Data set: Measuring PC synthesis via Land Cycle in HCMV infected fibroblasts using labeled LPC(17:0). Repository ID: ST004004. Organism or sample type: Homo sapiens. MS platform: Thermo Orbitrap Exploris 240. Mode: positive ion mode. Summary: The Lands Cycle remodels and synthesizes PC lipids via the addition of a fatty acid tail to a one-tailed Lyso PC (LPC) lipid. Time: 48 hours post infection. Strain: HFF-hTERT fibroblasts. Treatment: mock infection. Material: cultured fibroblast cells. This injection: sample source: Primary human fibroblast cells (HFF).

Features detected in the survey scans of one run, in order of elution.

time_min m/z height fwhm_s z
8.36 1009.7663 1.5e5 3 -
8.36 612.5923 1.4e5 15 -
8.36 607.4333 1.2e5 24 -
8.36 393.2911 8.5e4 8 -
8.37 920.6422 2.8e5 11 1
8.37 897.6350 2.5e5 11 1
8.37 1244.0241 1.9e5 3 -
8.37 339.3450 1.2e5 40 -
8.37 965.6229 1.2e5 11 -
8.37 811.6555 1.2e5 5 -
8.39 749.6243 5.1e5 15 -
8.39 629.5110 2.8e5 7 1
8.39 839.6794 2.3e5 9 1
8.39 708.6493 1.8e5 7 -
8.39 851.6980 8.4e4 9 -
8.39 766.6550 7.6e4 15 -
8.39 1039.6270 7.5e4 7 -
8.40 624.5557 4.7e5 7 1
8.40 663.4956 3.5e5 7 1
8.40 780.6693 3.0e5 4 -
8.40 669.5771 2.5e5 4 -
8.40 724.6446 2.5e5 6 -
8.40 806.6048 2.3e5 7 1
8.40 589.5191 1.8e5 6 -
8.42 786.6366 3.5e5 17 1
8.42 766.5707 2.6e5 9 1
8.42 893.6232 2.4e5 13 1
8.42 313.2736 2.2e5 7 -
8.42 341.2685 1.1e5 31 -
8.42 890.7431 1.0e5 3 -
8.42 872.7319 9.7e4 5 -
8.43 620.5973 5.4e5 7 1
8.43 822.5978 2.8e5 8 -
8.43 890.6619 1.1e5 16 -
8.43 878.6616 8.1e4 10 -
8.44 648.5555 2.1e5 3 -
8.44 721.7174 1.7e5 7 -
8.44 806.6858 1.6e5 3 -
8.44 607.4697 1.4e5 3 -
8.44 716.5582 6.0e4 5 -
8.46 824.6962 6.2e5 5 1
8.46 551.5507 4.6e5 4 1
8.46 652.6712 2.1e5 5 -
8.46 1152.8334 1.2e5 4 -
8.46 750.6273 1.2e5 18 -
8.46 687.1994 1.2e5 45 -
8.46 895.6195 6.7e4 5 -
8.47 380.3522 3.3e5 6 -
8.47 749.7119 2.0e5 6 -
8.47 871.6931 1.3e5 16 -
8.47 632.5818 1.1e5 9 -
8.48 763.7278 6.1e5 5 1
8.48 684.5897 5.0e5 5 1
8.48 756.6341 1.6e5 6 -
8.48 643.5823 1.5e5 4 -
8.48 614.5712 8.9e4 5 -
8.50 866.6622 5.0e5 16 1
8.50 579.5345 1.9e5 5 -
8.50 804.5872 1.9e5 9 1
8.50 795.6630 1.3e5 8 -
8.50 776.6418 1.3e5 16 -
8.50 619.5270 1.3e5 6 -
8.50 796.6662 1.2e5 14 -
8.50 282.2791 6.9e4 7 -
8.50 546.3595 6.8e4 9 -
8.50 312.3261 6.5e4 6 -
8.51 617.5872 3.4e5 4 -
8.51 861.6808 1.7e5 11 1
8.51 633.4852 1.2e5 6 -
8.51 762.5882 1.0e5 5 -
8.51 595.5294 7.8e4 3 -
8.51 514.3949 6.5e4 7 -
8.51 451.3611 5.5e4 7 -
8.52 596.5975 3.5e5 5 1
8.52 622.5427 2.8e5 5 1
8.52 682.6340 1.8e5 4 -
8.52 701.6810 1.6e5 4 -
8.52 582.5504 1.3e5 5 -
8.52 740.6564 1.2e5 4 -
8.52 1164.8332 1.2e5 3 1
8.52 462.2658 6.4e4 20 -
8.52 633.5855 6.0e4 3 -
8.52 640.5508 5.8e4 7 -
8.54 654.6028 1.3e5 5 1
8.54 872.6968 8.0e4 9 -
8.54 733.7175 7.8e4 4 -
8.55 747.7333 5.6e5 4 1
8.55 818.6532 2.7e5 15 -
8.55 773.7290 2.2e5 4 -
8.55 716.6757 2.0e5 10 1
8.55 748.5268 1.8e5 5 1
8.55 637.5375 1.7e5 6 -
8.55 808.6206 9.8e4 20 1
8.55 601.4860 8.1e4 38 -
8.55 286.3013 7.3e4 30 -
8.56 625.2362 9.7e4 11 -
8.56 908.6423 9.7e4 7 -
8.56 848.7322 6.8e4 16 -
8.58 821.6786 5.9e5 14 -
8.58 824.6518 2.7e5 31 -
